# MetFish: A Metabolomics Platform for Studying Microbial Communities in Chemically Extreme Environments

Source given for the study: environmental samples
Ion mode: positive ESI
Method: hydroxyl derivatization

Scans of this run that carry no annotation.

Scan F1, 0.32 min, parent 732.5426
dominant [above 60% of base peak]: m/z 116.053, 172.116
major [25-60%]: m/z 57.071, 204.087, 462.249
minor [5-25%]: m/z 59.991, 119.989, 684.399, 732.545

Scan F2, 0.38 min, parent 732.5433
dominant [above 60% of base peak]: m/z 116.053, 172.116
major [25-60%]: m/z 204.088, 462.250
minor [5-25%]: m/z 57.071, 59.991, 204.128, 447.697, 560.821

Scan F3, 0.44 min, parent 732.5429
dominant [above 60% of base peak]: m/z 116.053, 172.116
major [25-60%]: m/z 57.071, 204.088, 462.251
minor [5-25%]: m/z 59.991, 319.106, 406.189, 732.545

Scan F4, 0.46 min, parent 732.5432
dominant [above 60% of base peak]: m/z 116.053, 172.116
major [25-60%]: m/z 57.071, 59.991, 204.088, 462.253
minor [5-25%]: m/z 732.541
trace [below 5%]: m/z 65.023, 99.078, 173.119, 205.059, 254.143, 367.830, 449.328, 582.115, 707.382

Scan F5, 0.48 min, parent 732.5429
dominant [above 60% of base peak]: m/z 116.053, 172.116
major [25-60%]: m/z 204.088, 462.252
minor [5-25%]: m/z 57.071, 59.991, 732.542
trace [below 5%]: m/z 89.042, 153.195, 303.727, 393.037, 451.127, 593.031

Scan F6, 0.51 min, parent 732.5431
dominant [above 60% of base peak]: m/z 116.053, 172.116
major [25-60%]: m/z 57.071, 204.088, 462.251
minor [5-25%]: m/z 59.991, 732.542
trace [below 5%]: m/z 89.042, 225.148, 484.838, 532.264, 594.366

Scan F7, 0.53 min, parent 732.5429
dominant [above 60% of base peak]: m/z 116.053, 172.116
major [25-60%]: m/z 57.071, 204.088, 462.251
minor [5-25%]: m/z 59.991, 732.539
trace [below 5%]: m/z 60.976, 89.043, 127.829, 226.122, 332.215

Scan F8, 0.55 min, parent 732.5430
dominant [above 60% of base peak]: m/z 116.053, 172.116
major [25-60%]: m/z 204.088, 462.253
minor [5-25%]: m/z 57.071, 59.991, 120.849, 732.546
trace [below 5%]: m/z 55.909, 134.030, 226.930

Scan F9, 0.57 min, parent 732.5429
dominant [above 60% of base peak]: m/z 116.053, 172.116
major [25-60%]: m/z 57.071, 204.088, 462.249
minor [5-25%]: m/z 59.991, 173.119, 463.251, 732.539
trace [below 5%]: m/z 54.071, 67.902, 76.015, 143.151, 216.794, 398.330

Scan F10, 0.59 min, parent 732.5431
dominant [above 60% of base peak]: m/z 116.053, 172.116
major [25-60%]: m/z 204.088, 462.250
minor [5-25%]: m/z 57.071, 59.991, 732.544
trace [below 5%]: m/z 100.908, 192.045, 223.837, 463.254

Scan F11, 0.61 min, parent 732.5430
dominant [above 60% of base peak]: m/z 116.053, 172.116
major [25-60%]: m/z 57.071, 59.991, 204.088, 462.251
minor [5-25%]: m/z 732.542
trace [below 5%]: m/z 75.915, 170.823, 259.777, 509.680, 562.801, 680.923

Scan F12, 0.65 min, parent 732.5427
dominant [above 60% of base peak]: m/z 116.053, 172.116
major [25-60%]: m/z 204.088, 462.251
minor [5-25%]: m/z 57.071, 59.991, 732.544
trace [below 5%]: m/z 89.043, 267.071, 340.060, 454.989

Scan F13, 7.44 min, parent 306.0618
dominant [above 60% of base peak]: m/z 306.062
minor [5-25%]: m/z 164.053, 222.041, 264.052
trace [below 5%]: m/z 223.044, 265.055

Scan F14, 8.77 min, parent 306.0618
dominant [above 60% of base peak]: m/z 264.052, 306.062
major [25-60%]: m/z 165.089
minor [5-25%]: m/z 164.053, 198.059, 226.090, 265.055
trace [below 5%]: m/z 97.065, 115.076, 222.042, 225.082, 288.172

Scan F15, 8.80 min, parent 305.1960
dominant [above 60% of base peak]: m/z 165.089
major [25-60%]: m/z 265.055
minor [5-25%]: m/z 97.065, 264.052, 266.047, 290.125
trace [below 5%]: m/z 95.086, 115.076, 164.053, 165.060, 166.093

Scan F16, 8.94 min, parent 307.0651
dominant [above 60% of base peak]: m/z 264.052
major [25-60%]: m/z 265.055
minor [5-25%]: m/z 164.053, 165.089, 266.047, 307.065
trace [below 5%]: m/z 222.041

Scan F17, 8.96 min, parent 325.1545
dominant [above 60% of base peak]: m/z 325.155
minor [5-25%]: m/z 264.052, 265.055, 295.108, 310.132
trace [below 5%]: m/z 97.065, 121.089, 123.081, 146.061, 164.053, 178.051, 192.066, 204.066, 222.040, 223.045, 266.047, 282.046, 283.045, 296.111, 307.145, 311.135

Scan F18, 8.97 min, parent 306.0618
dominant [above 60% of base peak]: m/z 264.052, 306.062
minor [5-25%]: m/z 164.053, 265.055
trace [below 5%]: m/z 222.040

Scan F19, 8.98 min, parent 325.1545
dominant [above 60% of base peak]: m/z 325.155
minor [5-25%]: m/z 264.052, 265.055, 295.108, 310.132
trace [below 5%]: m/z 121.089, 164.053, 178.050, 204.066, 222.041, 266.047, 283.046, 296.111, 311.134

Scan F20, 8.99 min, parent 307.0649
dominant [above 60% of base peak]: m/z 264.052
major [25-60%]: m/z 265.055
minor [5-25%]: m/z 164.053, 266.047, 307.065
trace [below 5%]: m/z 165.089, 222.041

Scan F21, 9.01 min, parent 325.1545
dominant [above 60% of base peak]: m/z 325.155
minor [5-25%]: m/z 264.052, 265.055, 295.108, 310.132
trace [below 5%]: m/z 121.089, 146.060, 164.053, 192.065, 204.066, 222.042, 266.047, 282.043, 283.046, 296.111, 311.135

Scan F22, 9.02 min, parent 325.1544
dominant [above 60% of base peak]: m/z 325.155
major [25-60%]: m/z 295.108
minor [5-25%]: m/z 264.052, 265.055, 310.132
trace [below 5%]: m/z 121.089, 146.061, 164.053, 204.066, 222.040, 266.047, 282.044, 283.045, 296.111, 307.146, 311.135

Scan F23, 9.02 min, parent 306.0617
dominant [above 60% of base peak]: m/z 264.052, 306.062
minor [5-25%]: m/z 164.053, 265.054
trace [below 5%]: m/z 222.041

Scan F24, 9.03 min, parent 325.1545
dominant [above 60% of base peak]: m/z 325.155
major [25-60%]: m/z 295.108
minor [5-25%]: m/z 264.052, 265.055, 310.132
trace [below 5%]: m/z 121.089, 146.060, 164.053, 178.051, 192.066, 204.066, 222.041, 266.047, 283.046, 296.112, 311.135

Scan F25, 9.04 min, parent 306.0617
dominant [above 60% of base peak]: m/z 264.052, 306.062
minor [5-25%]: m/z 164.053, 265.054
trace [below 5%]: m/z 222.041

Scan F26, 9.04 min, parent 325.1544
dominant [above 60% of base peak]: m/z 325.155
major [25-60%]: m/z 295.108, 310.132
minor [5-25%]: m/z 264.052, 265.054
trace [below 5%]: m/z 121.089, 146.060, 164.053, 178.050, 192.065, 204.066, 222.040, 266.047, 282.043, 283.045, 296.111, 307.146, 311.135

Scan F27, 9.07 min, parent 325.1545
dominant [above 60% of base peak]: m/z 325.155
major [25-60%]: m/z 310.132
minor [5-25%]: m/z 264.052, 265.055, 295.108
trace [below 5%]: m/z 88.022, 121.089, 146.060, 164.052, 178.050, 192.065, 204.066, 222.041, 266.047, 283.046, 296.111, 311.135

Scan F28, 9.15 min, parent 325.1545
dominant [above 60% of base peak]: m/z 325.155
major [25-60%]: m/z 295.108, 310.132
minor [5-25%]: m/z 264.052, 265.055
trace [below 5%]: m/z 88.022, 121.089, 146.060, 178.050, 192.066, 204.066, 222.040, 266.047, 282.044, 283.045, 296.112, 311.135

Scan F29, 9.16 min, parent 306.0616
dominant [above 60% of base peak]: m/z 264.052, 306.062
minor [5-25%]: m/z 164.053, 265.055
trace [below 5%]: m/z 222.041

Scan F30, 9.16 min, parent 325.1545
dominant [above 60% of base peak]: m/z 325.155
major [25-60%]: m/z 295.108
minor [5-25%]: m/z 264.052, 265.055, 310.132
trace [below 5%]: m/z 88.022, 121.089, 146.061, 164.053, 178.050, 192.065, 204.066, 222.040, 266.047, 283.046, 296.112, 311.135
